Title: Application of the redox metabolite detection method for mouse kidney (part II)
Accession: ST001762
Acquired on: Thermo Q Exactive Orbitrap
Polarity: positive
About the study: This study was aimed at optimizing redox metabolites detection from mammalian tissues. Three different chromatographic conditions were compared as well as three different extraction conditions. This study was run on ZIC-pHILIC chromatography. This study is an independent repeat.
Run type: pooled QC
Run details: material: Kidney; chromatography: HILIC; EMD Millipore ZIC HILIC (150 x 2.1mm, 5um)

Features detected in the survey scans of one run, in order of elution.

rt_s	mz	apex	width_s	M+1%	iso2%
251	252.108	8.2e4	19	-	-
251	173.165	7.6e4	108	-	-
251	358.201	5.3e4	50	-	-
252	630.049	1.1e5	22	-	-
252	474.010	7.2e4	31	-	-
252	825.773	5.1e4	16	-	-
252	147.080	4.2e4	13	-	-
254	372.078	2.1e5	16	-	-
254	186.076	1.1e5	25	-	-
254	398.977	9.8e4	25	-	-
254	225.196	5.2e4	45	-	-
254	177.055	5.1e4	9	-	-
254	318.202	4.6e4	9	-	-
254	223.064	4.4e4	27	-	-
254	235.154	4.3e4	13	-	-
255	109.101	4.7e4	21	-	-
255	246.114	4.6e4	12	-	-
257	171.076	3.0e5	31	-	-
257	184.097	7.4e4	29	-	-
257	173.154	4.9e4	18	-	-
258	235.913	1.7e5	62	-	-
258	202.107	1.6e5	26	-	-
258	456.917	1.4e5	70	-	-
258	265.175	1.1e5	21	-	-
258	123.964	5.6e4	19	-	-
258	217.191	5.5e4	28	-	-
258	157.097	4.8e4	15	-	-
258	435.301	4.7e4	19	-	-
260	157.170	3.4e5	52	-	-
260	242.100	3.1e5	19	-	-
260	177.106	1.2e5	31	-	-
260	369.149	9.1e4	16	-	-
260	441.947	8.5e4	81	-	-
260	358.980	8.2e4	102	-	-
260	107.070	5.3e4	18	-	-
260	139.075	4.7e4	27	-	-
260	203.053	4.4e4	9	-	-
261	858.898	5.5e4	15	-	-
261	124.039	4.5e4	13	-	-
261	258.109	4.3e4	16	-	-
